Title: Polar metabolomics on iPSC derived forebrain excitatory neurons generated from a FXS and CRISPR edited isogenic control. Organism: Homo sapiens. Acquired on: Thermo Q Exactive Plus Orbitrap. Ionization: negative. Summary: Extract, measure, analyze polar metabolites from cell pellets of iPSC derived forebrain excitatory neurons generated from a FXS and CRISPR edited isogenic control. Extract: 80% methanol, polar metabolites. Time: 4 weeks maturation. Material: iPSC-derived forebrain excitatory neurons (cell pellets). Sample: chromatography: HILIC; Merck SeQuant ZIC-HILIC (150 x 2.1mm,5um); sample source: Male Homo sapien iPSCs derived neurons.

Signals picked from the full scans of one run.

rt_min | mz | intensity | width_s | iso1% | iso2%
15.12 | 196.909 | 3.9e4 | 20 | - | -
15.12 | 245.079 | 3.8e4 | 10 | - | -
15.12 | 176.935 | 3.5e4 | 17 | - | -
15.12 | 174.030 | 3.3e4 | 12 | - | -
15.14 | 116.931 | 3.8e4 | 17 | - | -
15.14 | 156.894 | 3.4e4 | 9 | - | -
15.14 | 117.055 | 3.4e4 | 17 | - | -
15.14 | 151.039 | 3.3e4 | 6 | - | -
15.17 | 116.924 | 3.5e4 | 9 | - | -
15.19 | 159.893 | 3.8e4 | 9 | - | -
15.19 | 92.032 | 3.3e4 | 6 | - | -
15.21 | 130.929 | 3.8e4 | 48 | - | -
15.29 | 189.041 | 7.2e4 | 22 | - | -
15.31 | 182.056 | 7.1e4 | 46 | - | -
15.31 | 131.043 | 5.5e4 | 44 | - | -
15.31 | 233.104 | 3.8e4 | 9 | - | -
15.31 | 200.173 | 3.7e4 | 19 | - | -
15.31 | 214.109 | 3.5e4 | 7 | - | -
15.31 | 185.118 | 3.4e4 | 15 | - | -
15.34 | 148.062 | 8.8e4 | 39 | - | -
15.34 | 165.041 | 8.3e4 | 19 | - | -
15.34 | 119.035 | 7.8e4 | 19 | - | -
15.34 | 180.041 | 6.3e4 | 41 | - | -
15.34 | 123.038 | 6.0e4 | 10 | - | -
15.34 | 141.020 | 5.5e4 | 17 | - | -
15.34 | 186.041 | 4.6e4 | 44 | - | -
15.34 | 195.067 | 4.6e4 | 15 | - | -
15.34 | 209.068 | 4.1e4 | 15 | - | -
15.34 | 149.082 | 4.1e4 | 65 | - | -
15.34 | 207.052 | 3.8e4 | 9 | - | -
15.34 | 96.044 | 3.7e4 | 6 | - | -
15.34 | 139.014 | 3.5e4 | 16 | - | -
15.36 | 123.019 | 2.4e5 | 42 | - | -
15.36 | 150.030 | 2.4e5 | 64 | - | -
15.36 | 117.020 | 2.4e5 | 12 | - | -
15.36 | 191.057 | 2.0e5 | 39 | - | -
15.36 | 188.057 | 1.8e5 | 165 | - | -
15.36 | 147.030 | 1.8e5 | 19 | - | -
15.36 | 138.030 | 1.7e5 | 42 | - | -
15.36 | 140.046 | 1.5e5 | 179 | - | -
15.36 | 199.062 | 1.5e5 | 20 | - | -
15.36 | 159.030 | 1.5e5 | 19 | - | -
15.36 | 158.071 | 1.2e5 | 39 | - | -
15.36 | 176.057 | 1.2e5 | 39 | - | -
15.36 | 217.073 | 1.2e5 | 35 | - | -
15.36 | 149.035 | 1.1e5 | 19 | - | -
15.36 | 216.853 | 1.0e5 | 118 | - | -
15.36 | 246.100 | 8.5e4 | 8 | - | -
15.36 | 207.088 | 8.1e4 | 22 | - | -
15.36 | 117.045 | 7.9e4 | 55 | - | -
15.36 | 215.068 | 7.8e4 | 16 | - | -
15.36 | 174.041 | 7.6e4 | 19 | - | -
15.36 | 164.057 | 6.9e4 | 20 | - | -
15.36 | 258.100 | 6.4e4 | 8 | - | -
15.36 | 158.054 | 6.3e4 | 33 | - | -
15.36 | 186.067 | 6.1e4 | 39 | - | -
15.36 | 72.992 | 6.1e4 | 9 | - | -
15.36 | 178.073 | 6.0e4 | 44 | - | -
15.36 | 126.019 | 6.0e4 | 16 | - | -
15.36 | 256.084 | 5.9e4 | 14 | - | -
15.36 | 216.052 | 5.4e4 | 17 | - | -
15.36 | 109.003 | 5.3e4 | 7 | - | -
15.36 | 194.056 | 5.3e4 | 44 | - | -
15.36 | 227.104 | 5.2e4 | 19 | - | -
15.36 | 127.014 | 5.2e4 | 67 | - | -
15.36 | 123.066 | 5.0e4 | 13 | - | -
15.36 | 197.083 | 5.0e4 | 38 | - | -
15.36 | 122.071 | 4.9e4 | 23 | - | -
15.36 | 273.111 | 4.7e4 | 20 | - | -
15.36 | 266.116 | 4.5e4 | 13 | - | -
15.36 | 168.077 | 4.4e4 | 23 | - | -
15.36 | 137.071 | 4.4e4 | 16 | - | -
15.36 | 192.041 | 4.4e4 | 13 | - | -
15.36 | 156.041 | 4.3e4 | 10 | - | -
15.36 | 92.013 | 4.3e4 | 9 | - | -
15.36 | 167.045 | 4.1e4 | 10 | - | -
15.36 | 283.095 | 4.1e4 | 17 | - | -
15.36 | 84.027 | 4.1e4 | 6 | - | -
15.36 | 204.052 | 3.9e4 | 13 | - | -
15.36 | 149.071 | 3.8e4 | 9 | - | -
15.36 | 188.065 | 3.7e4 | 10 | - | -
15.36 | 93.019 | 3.6e4 | 9 | - | -
15.36 | 235.084 | 3.5e4 | 16 | - | -
15.36 | 228.053 | 3.5e4 | 4 | - | -
15.36 | 312.122 | 3.3e4 | 4 | - | -
15.38 | 116.932 | 4.1e4 | 9 | - | -
15.38 | 190.081 | 3.7e4 | 35 | - | -
15.41 | 202.062 | 4.0e4 | 13 | - | -
15.41 | 189.089 | 3.5e4 | 9 | - | -
15.43 | 161.035 | 3.5e4 | 16 | - | -
15.46 | 92.013 | 4.2e4 | 28 | - | -
15.46 | 159.893 | 3.4e4 | 13 | - | -
15.48 | 117.020 | 1.7e5 | 7 | - | -
15.48 | 197.057 | 6.2e4 | 16 | - | -
15.48 | 217.084 | 5.2e4 | 20 | - | -
15.48 | 171.030 | 4.9e4 | 15 | - | -
15.48 | 134.054 | 4.4e4 | 9 | - | -
15.48 | 72.992 | 3.6e4 | 12 | - | -
15.48 | 238.109 | 3.4e4 | 4 | - | -
15.48 | 204.077 | 3.3e4 | 7 | - | -
